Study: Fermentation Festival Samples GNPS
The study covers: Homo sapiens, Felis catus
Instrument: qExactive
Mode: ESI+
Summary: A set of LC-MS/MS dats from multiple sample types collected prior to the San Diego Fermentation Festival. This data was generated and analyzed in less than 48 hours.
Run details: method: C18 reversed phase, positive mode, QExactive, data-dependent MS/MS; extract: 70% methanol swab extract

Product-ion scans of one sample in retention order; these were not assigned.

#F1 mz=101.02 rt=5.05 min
101.0236 (999), 101.0599 (101), 101.0719 (36), 101.0794 (104)

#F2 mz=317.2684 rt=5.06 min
107.0857 (451), 109.1014 (999), 111.1170 (493), 123.1169 (655), 133.1011 (618), 141.1272 (580), 147.1166 (552), 155.1428 (614), 161.1322 (462), 245.2260 (599)

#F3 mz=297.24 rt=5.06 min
107.0858 (668), 109.1014 (999), 121.1013 (773), 123.1169 (481), 127.1118 (389), 135.1167 (864), 153.1272 (527), 243.2109 (345), 261.2209 (543), 279.2312 (759)

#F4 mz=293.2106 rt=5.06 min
107.0859 (111), 127.1117 (148), 149.0959 (331), 151.1116 (92), 163.1115 (229), 179.1428 (467), 223.1323 (125), 247.2052 (495), 275.1998 (235), 293.2106 (999)

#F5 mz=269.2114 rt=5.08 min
107.0858 (330), 109.1013 (574), 121.1013 (459), 133.1011 (282), 135.1166 (365), 149.1323 (255), 169.1585 (729), 209.1897 (999), 251.2002 (490), 269.2107 (828)

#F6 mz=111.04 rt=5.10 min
111.0441 (408), 111.0807 (999), 111.0921 (229)

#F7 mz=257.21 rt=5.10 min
107.0859 (604), 109.1015 (999), 119.0858 (517), 121.1012 (407), 123.1170 (605), 133.1011 (560), 137.1322 (397), 147.1167 (407), 175.1482 (511), 203.1795 (692)

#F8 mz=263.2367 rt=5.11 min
109.1013 (648), 119.0858 (471), 121.1013 (389), 123.1168 (332), 133.1010 (489), 135.1168 (459), 147.1168 (447), 161.1322 (387), 245.2258 (999), 263.2366 (997)

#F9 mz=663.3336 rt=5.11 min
125.0958 (23), 163.1110 (19), 189.1119 (28), 211.0938 (123), 227.1274 (108), 249.1092 (554), 437.2141 (265), 475.2297 (426), 663.3292 (999)

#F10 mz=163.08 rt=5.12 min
105.0337 (373), 116.9663 (168), 119.0492 (999), 139.9819 (702), 145.0647 (31)

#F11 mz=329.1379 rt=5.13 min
105.0338 (129), 119.0493 (356), 149.0596 (755), 163.0751 (999)

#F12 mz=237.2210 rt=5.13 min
107.0858 (342), 109.1014 (485), 121.1013 (664), 123.1169 (373), 135.1167 (753), 137.1323 (233), 149.1323 (585), 163.1479 (361), 219.2104 (999), 237.2209 (965)

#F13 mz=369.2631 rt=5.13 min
107.0858 (219), 119.0856 (115), 121.1013 (268), 133.1011 (128), 135.1167 (352), 149.1324 (154), 151.1115 (170), 161.1322 (190), 179.1428 (999), 277.2158 (261)

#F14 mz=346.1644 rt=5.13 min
105.0337 (69), 119.0492 (250), 149.0596 (728), 163.0752 (999)

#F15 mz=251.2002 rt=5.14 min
107.0857 (233), 109.1014 (659), 121.1012 (301), 123.1169 (213), 127.1119 (169), 135.1168 (346), 137.0960 (410), 141.0909 (999), 151.1117 (398), 251.2005 (424)

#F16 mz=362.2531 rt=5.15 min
111.0806 (236), 129.0909 (74), 139.0752 (68), 157.0858 (467), 175.0963 (999)

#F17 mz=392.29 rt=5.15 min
105.0337 (103), 149.0232 (999), 150.0266 (481), 163.0750 (58), 167.0336 (50), 351.1195 (42)

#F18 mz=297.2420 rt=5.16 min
107.0857 (699), 109.1015 (979), 121.1011 (999), 123.1167 (755), 135.1167 (889), 137.1324 (463), 149.1326 (447), 155.1431 (521), 261.2212 (967), 279.2310 (933)

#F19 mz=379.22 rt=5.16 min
175.0153 (999), 193.0258 (341), 249.0882 (237)

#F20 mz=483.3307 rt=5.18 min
123.0805 (831), 125.0961 (323), 189.1118 (348), 383.2939 (198), 401.3043 (497), 411.2886 (180), 419.3149 (500), 429.2992 (999), 447.3090 (519), 465.3201 (189)

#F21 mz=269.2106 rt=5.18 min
109.1015 (156), 113.0963 (165), 121.1012 (240), 123.1169 (129), 125.0961 (447), 135.1167 (162), 141.1272 (296), 155.1065 (999), 223.2053 (229), 251.2004 (140)

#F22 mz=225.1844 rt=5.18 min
105.0700 (48), 107.0858 (53), 109.1014 (248), 119.0854 (51), 123.1170 (128), 133.1013 (65), 149.0120 (63), 165.1636 (66), 197.1898 (999), 207.1374 (59)

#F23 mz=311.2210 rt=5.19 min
107.0858 (238), 109.1014 (281), 111.0442 (315), 125.0961 (257), 135.1167 (246), 153.0909 (245), 153.1271 (288), 247.2051 (559), 275.2002 (574), 293.2107 (999)

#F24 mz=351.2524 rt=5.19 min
105.0702 (259), 107.0858 (326), 109.1014 (308), 121.1013 (213), 133.1012 (395), 147.1167 (279), 151.1117 (999), 161.1323 (311), 179.1428 (204), 277.2157 (623)

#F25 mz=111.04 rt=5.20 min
111.0443 (311), 111.0558 (48), 111.0807 (999), 111.0920 (128)

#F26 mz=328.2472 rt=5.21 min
107.0857 (204), 109.1015 (335), 121.1010 (184), 125.0962 (838), 133.1011 (506), 137.0961 (209), 151.1115 (381), 247.2054 (395), 275.2000 (666), 293.2107 (999)

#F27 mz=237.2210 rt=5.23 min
107.0859 (382), 109.1015 (521), 121.1013 (699), 123.1170 (337), 135.1168 (823), 137.1324 (238), 149.1325 (599), 163.1480 (341), 219.2106 (999), 237.2210 (910)

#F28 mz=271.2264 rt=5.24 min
109.1014 (569), 119.0856 (437), 121.1013 (394), 123.1168 (297), 133.1011 (639), 135.1167 (470), 147.1166 (465), 161.1323 (441), 217.1948 (999), 235.2052 (315)

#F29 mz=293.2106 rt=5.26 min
109.1016 (188), 119.0856 (187), 125.0962 (280), 149.0960 (579), 151.1116 (214), 163.1116 (397), 179.1429 (999), 247.2054 (414), 275.2003 (477), 293.2104 (865)

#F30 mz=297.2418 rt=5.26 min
107.0858 (720), 109.1014 (958), 121.1013 (999), 123.1170 (505), 135.0802 (431), 135.1167 (945), 141.1273 (450), 243.2106 (474), 261.2209 (651), 279.2317 (833)

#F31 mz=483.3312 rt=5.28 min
109.0651 (516), 125.0962 (82), 321.2419 (88), 383.2946 (123), 401.3047 (663), 411.2889 (201), 419.3151 (513), 429.2994 (999), 447.3094 (512), 465.3201 (105)

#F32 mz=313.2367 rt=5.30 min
109.1014 (485), 121.1014 (197), 127.1118 (215), 135.1169 (150), 141.1272 (168), 155.1064 (180), 169.1222 (513), 249.2178 (177), 277.2162 (227), 313.2358 (999)

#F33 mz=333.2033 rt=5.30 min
105.0336 (135), 121.1016 (36), 149.0596 (679), 150.0630 (633), 168.0724 (35), 227.2005 (48), 273.2207 (49), 280.2359 (34), 315.2311 (78), 333.2032 (999)

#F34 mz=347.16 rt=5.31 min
105.0338 (264), 106.0376 (31), 155.0678 (327), 160.9610 (57), 163.0749 (143), 164.0781 (75), 165.0806 (32), 235.0339 (696), 291.0962 (999), 347.1585 (634)

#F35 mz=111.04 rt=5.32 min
111.0443 (243), 111.0806 (999), 111.0922 (227)

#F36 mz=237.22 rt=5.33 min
107.0858 (379), 109.1013 (543), 121.1012 (670), 123.1169 (410), 135.1167 (822), 137.1323 (288), 149.1324 (623), 163.1479 (379), 219.2104 (999), 237.2209 (861)

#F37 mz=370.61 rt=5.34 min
105.0338 (999), 106.0370 (86), 130.9792 (36), 163.0752 (538), 164.0785 (61), 235.0060 (71), 253.0156 (106), 285.0102 (40), 357.0407 (44)

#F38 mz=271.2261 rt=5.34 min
109.1014 (999), 111.1170 (449), 121.1013 (356), 123.1169 (594), 135.1167 (476), 137.1323 (400), 147.1166 (366), 161.1322 (360), 207.2104 (379), 217.1948 (471)

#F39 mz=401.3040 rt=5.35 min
113.0963 (114), 133.1010 (90), 147.1166 (94), 157.1011 (94), 159.1166 (96), 175.1117 (114), 189.1635 (99), 365.2831 (161), 383.2943 (262), 401.3048 (999)

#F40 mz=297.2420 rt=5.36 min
107.0858 (445), 109.1014 (568), 121.1012 (602), 125.0961 (999), 135.1167 (461), 141.1274 (347), 183.1378 (856), 251.2369 (440), 261.2209 (374), 279.2317 (514)

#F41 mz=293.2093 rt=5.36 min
107.0858 (115), 125.0599 (249), 135.0804 (143), 141.1271 (130), 149.0959 (140), 151.1114 (113), 193.1588 (124), 247.2053 (644), 275.2002 (192), 293.2087 (999)

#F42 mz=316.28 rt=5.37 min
105.0335 (37), 106.0865 (999), 149.0595 (165), 150.0629 (159), 255.2314 (306), 298.2747 (41), 316.2826 (42)

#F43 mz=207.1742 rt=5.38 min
105.0701 (133), 107.0857 (999), 133.1010 (114), 189.1635 (92), 207.1740 (135)

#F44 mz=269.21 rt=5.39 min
107.0857 (376), 109.1013 (325), 121.1012 (999), 123.1168 (285), 135.1167 (673), 149.1324 (213), 157.0130 (197), 205.1948 (617), 215.1791 (337), 233.1896 (244)

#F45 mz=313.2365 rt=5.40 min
109.1014 (645), 119.0855 (404), 123.1168 (918), 133.1010 (458), 141.1273 (623), 155.1066 (484), 183.1376 (407), 231.2103 (522), 249.2212 (999), 277.2158 (849)

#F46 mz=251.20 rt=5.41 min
107.0857 (387), 109.1013 (451), 121.1012 (999), 123.0804 (508), 135.1167 (678), 191.1792 (489), 205.1949 (606), 215.1794 (540), 233.1896 (680), 251.2000 (545)

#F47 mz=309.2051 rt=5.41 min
109.1014 (63), 119.0855 (65), 125.0597 (84), 147.0802 (65), 179.1066 (104), 193.1221 (201), 245.1896 (999), 263.2000 (169), 291.1950 (341), 309.2049 (88)

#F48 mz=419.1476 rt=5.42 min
105.0337 (235), 149.0596 (966), 209.0595 (218), 253.0854 (999)

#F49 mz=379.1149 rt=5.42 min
105.0338 (300), 163.0751 (999)

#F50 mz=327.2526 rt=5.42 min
107.0858 (74), 109.1014 (151), 111.1171 (72), 119.0856 (83), 121.1013 (107), 123.1167 (89), 133.1012 (116), 147.1168 (99), 245.2254 (67), 327.2503 (999)

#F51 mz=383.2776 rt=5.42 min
107.0854 (39), 109.1015 (72), 121.1013 (51), 125.0964 (38), 149.1326 (27), 237.1844 (57), 319.2625 (117), 347.2576 (263), 365.2699 (47), 383.2765 (999)

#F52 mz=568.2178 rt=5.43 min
105.0337 (129), 149.0596 (999), 193.0857 (134)

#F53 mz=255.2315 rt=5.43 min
107.0858 (685), 109.1015 (511), 111.0809 (326), 121.1013 (823), 135.1167 (999), 139.1118 (512), 149.1323 (691), 153.1273 (478), 163.1478 (700), 219.2108 (816)

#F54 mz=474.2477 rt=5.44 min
105.0337 (307), 149.0595 (349), 183.1163 (70), 247.1324 (281), 265.1429 (238), 291.1583 (479), 351.1285 (78), 369.1389 (119), 387.1505 (999), 405.1611 (599)

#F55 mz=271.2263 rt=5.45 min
107.0857 (288), 109.1014 (904), 111.1171 (275), 113.0963 (752), 123.1170 (394), 127.1118 (999), 133.1012 (333), 135.1165 (277), 147.1165 (330), 217.1947 (501)

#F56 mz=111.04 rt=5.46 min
102.9563 (999)

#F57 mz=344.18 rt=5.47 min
105.0337 (999), 106.0370 (544), 163.0751 (998), 164.0785 (993)

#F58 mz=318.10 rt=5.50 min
160.9906 (33), 179.0011 (210), 197.0119 (999), 215.0223 (330), 237.0421 (30), 295.0846 (70)

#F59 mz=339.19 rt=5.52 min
105.0337 (88), 124.9999 (295), 152.9945 (315), 163.0756 (33), 171.0051 (999), 227.0675 (343)

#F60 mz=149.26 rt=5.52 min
105.0338 (999), 121.0285 (90)

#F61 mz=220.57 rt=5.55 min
105.0337 (999), 163.0752 (186), 179.0014 (115), 197.0118 (304), 215.0221 (105)

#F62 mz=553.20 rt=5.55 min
125.0960 (12), 233.0782 (36), 333.0938 (409), 431.1670 (297), 553.2037 (999)

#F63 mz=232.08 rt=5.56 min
105.0338 (999), 163.0752 (72), 179.0013 (102), 197.0119 (584), 215.0223 (190)

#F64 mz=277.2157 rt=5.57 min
105.0702 (395), 107.0858 (611), 109.1015 (388), 119.0856 (348), 133.1011 (597), 147.1167 (335), 151.1116 (859), 161.1324 (367), 165.1272 (368), 277.2158 (999)

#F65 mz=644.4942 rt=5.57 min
111.1172 (62), 117.0912 (103), 131.0697 (45), 133.0859 (999), 177.1120 (191)

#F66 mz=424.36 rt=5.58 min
111.1168 (65), 133.0859 (999), 151.0962 (82), 177.1120 (166), 195.1221 (66), 239.1486 (276), 265.2523 (157), 319.1936 (45), 337.2053 (63), 407.3375 (37)

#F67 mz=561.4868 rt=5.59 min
109.1014 (422), 121.1012 (194), 123.1169 (259), 293.2468 (255), 307.2626 (360), 321.2780 (300), 405.3723 (259), 419.3877 (361), 543.4764 (457), 561.4865 (999)

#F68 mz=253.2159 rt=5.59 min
109.1014 (999), 111.1170 (200), 121.1012 (242), 123.1169 (442), 133.1012 (215), 137.1324 (245), 147.1167 (184), 207.2105 (256), 217.1947 (526), 235.2053 (247)

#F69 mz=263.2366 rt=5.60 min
109.1014 (616), 121.1013 (305), 123.1169 (327), 133.1011 (333), 147.1165 (259), 149.1322 (250), 161.1322 (313), 175.1480 (252), 245.2260 (988), 263.2365 (999)

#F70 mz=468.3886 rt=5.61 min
111.1172 (69), 117.0913 (31), 133.0859 (999), 177.1120 (208), 195.1226 (48), 239.1485 (50), 283.1746 (115)

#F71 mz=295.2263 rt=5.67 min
105.0702 (459), 107.0858 (575), 121.1013 (382), 133.1010 (475), 135.1167 (411), 147.1166 (400), 149.1323 (335), 151.1117 (690), 161.1323 (503), 277.2159 (999)

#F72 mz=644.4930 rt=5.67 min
111.1170 (80), 113.1327 (32), 117.0911 (120), 131.0704 (34), 133.0859 (999), 177.1118 (185)

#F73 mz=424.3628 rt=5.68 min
111.1169 (65), 133.0858 (999), 151.0959 (71), 177.1118 (149), 195.1224 (71), 239.1485 (233), 407.3354 (37)

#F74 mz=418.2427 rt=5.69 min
123.0076 (90), 141.0180 (396), 159.0286 (469), 169.0129 (611), 187.0235 (999), 197.0805 (32), 215.0183 (334), 225.0754 (76), 243.0859 (80), 271.0807 (56)

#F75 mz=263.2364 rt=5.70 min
109.1014 (628), 121.1011 (306), 123.1169 (285), 133.1012 (347), 135.1166 (250), 147.1166 (332), 149.1325 (262), 161.1320 (343), 245.2258 (999), 263.2365 (921)

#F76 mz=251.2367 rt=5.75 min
107.0857 (98), 109.1014 (442), 121.1013 (154), 127.1117 (217), 135.1167 (194), 137.1324 (132), 139.1115 (86), 155.1428 (999), 169.1584 (238), 251.2364 (499)

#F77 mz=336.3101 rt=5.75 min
107.0704 (74), 133.0858 (413), 151.0963 (999), 169.1217 (50), 319.2825 (40)

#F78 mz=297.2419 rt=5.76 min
109.1014 (358), 121.1011 (74), 123.1168 (174), 127.1118 (131), 135.1167 (92), 155.1428 (102), 169.1221 (999), 183.1377 (377), 251.2367 (95), 279.2314 (139)

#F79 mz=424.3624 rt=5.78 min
111.1171 (48), 133.0859 (999), 151.0963 (67), 177.1119 (161), 195.1227 (72), 239.1486 (225), 401.1652 (50)

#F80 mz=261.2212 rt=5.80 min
107.0858 (153), 121.1013 (226), 131.0855 (137), 135.1167 (157), 145.1010 (105), 149.0960 (130), 149.1324 (113), 173.1325 (111), 243.2104 (435), 261.2209 (999)

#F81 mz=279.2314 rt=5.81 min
107.0858 (524), 109.1014 (459), 121.1013 (543), 123.1169 (184), 135.1167 (683), 149.1324 (189), 153.1272 (999), 183.1377 (173), 261.2211 (198), 279.2315 (193)

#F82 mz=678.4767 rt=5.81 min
121.0649 (370), 133.0859 (999), 147.0803 (252), 149.0960 (157), 163.1117 (128), 165.0909 (205), 177.1120 (166), 247.2054 (674), 291.2315 (617), 369.1722 (143)

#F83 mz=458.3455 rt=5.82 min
121.0649 (999), 133.0859 (815), 147.0803 (146), 165.0908 (851), 177.1120 (117), 209.1170 (261), 227.1277 (57), 247.2051 (377), 291.2314 (320), 315.1798 (292)

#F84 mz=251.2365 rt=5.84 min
107.0857 (296), 109.1013 (518), 121.1012 (467), 123.1170 (97), 135.1164 (443), 153.1272 (702), 169.1586 (636), 183.1744 (94), 233.2261 (117), 251.2366 (999)

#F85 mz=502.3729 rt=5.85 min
121.0649 (910), 133.0858 (999), 147.0801 (199), 165.0908 (752), 169.1218 (160), 177.1118 (202), 209.1169 (251), 247.2053 (491), 279.2311 (188), 291.2315 (612)

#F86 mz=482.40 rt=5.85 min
111.1169 (40), 117.0911 (34), 125.1323 (32), 133.0858 (999), 177.1119 (206), 195.1230 (42), 239.1484 (49), 283.1747 (105)

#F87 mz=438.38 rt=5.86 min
111.1171 (42), 113.1325 (33), 133.0858 (999), 151.0963 (74), 177.1119 (158), 195.1227 (68), 239.1484 (287), 421.3516 (46)

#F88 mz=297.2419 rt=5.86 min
107.0857 (574), 109.1014 (304), 121.1012 (999), 135.1167 (813), 137.1323 (165), 149.1323 (405), 167.1428 (400), 233.2260 (686), 243.2104 (221), 261.2209 (155)

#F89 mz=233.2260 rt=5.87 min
107.0858 (202), 109.1014 (170), 121.1012 (999), 123.1169 (66), 135.1167 (890), 137.1323 (97), 149.1323 (285), 151.1478 (129), 163.1478 (78), 233.2260 (724)

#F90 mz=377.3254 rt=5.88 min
107.0708 (97), 111.1170 (48), 133.0858 (999), 151.0963 (131), 177.1119 (126), 195.1226 (372), 354.2022 (64)

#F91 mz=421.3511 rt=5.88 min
111.1171 (57), 133.0859 (999), 151.0963 (53), 177.1120 (114), 180.9895 (42), 195.1226 (61), 239.1485 (107)

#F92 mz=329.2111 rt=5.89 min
187.1115 (999), 199.1114 (50), 213.1270 (63), 227.1427 (103), 269.1895 (129), 329.2109 (47)

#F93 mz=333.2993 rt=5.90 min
107.0704 (136), 111.1170 (73), 113.1329 (32), 133.0858 (656), 151.0963 (999)

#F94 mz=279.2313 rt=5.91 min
107.0857 (608), 109.1014 (395), 121.1012 (999), 123.1168 (174), 135.1168 (659), 137.1322 (177), 149.0233 (257), 149.1323 (347), 233.2257 (387), 243.2102 (166)

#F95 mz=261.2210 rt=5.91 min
107.0859 (132), 109.1013 (153), 121.1013 (263), 135.1166 (315), 147.1167 (134), 149.0233 (285), 149.1323 (201), 161.1321 (150), 243.2103 (742), 261.2208 (999)

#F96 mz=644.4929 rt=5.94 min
111.1169 (44), 117.0911 (152), 131.0701 (55), 133.0858 (999), 142.0862 (41), 154.0861 (100), 177.1119 (205), 393.3509 (149), 411.3611 (174), 429.3721 (120)

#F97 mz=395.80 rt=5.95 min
102.0679 (85), 107.0704 (57), 124.0806 (43), 133.0858 (999), 134.0892 (165), 151.0963 (69), 177.1119 (163), 178.1158 (48), 195.1224 (260), 196.1258 (154)

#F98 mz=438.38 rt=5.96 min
111.1169 (42), 133.0859 (999), 151.0962 (80), 177.1119 (165), 195.1224 (66), 239.1485 (256), 421.3494 (31)

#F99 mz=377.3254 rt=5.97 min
107.0705 (100), 111.1172 (33), 133.0859 (999), 151.0961 (151), 177.1121 (126), 195.1226 (376)

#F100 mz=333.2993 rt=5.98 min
107.0706 (169), 113.1323 (31), 133.0858 (690), 151.0963 (999)
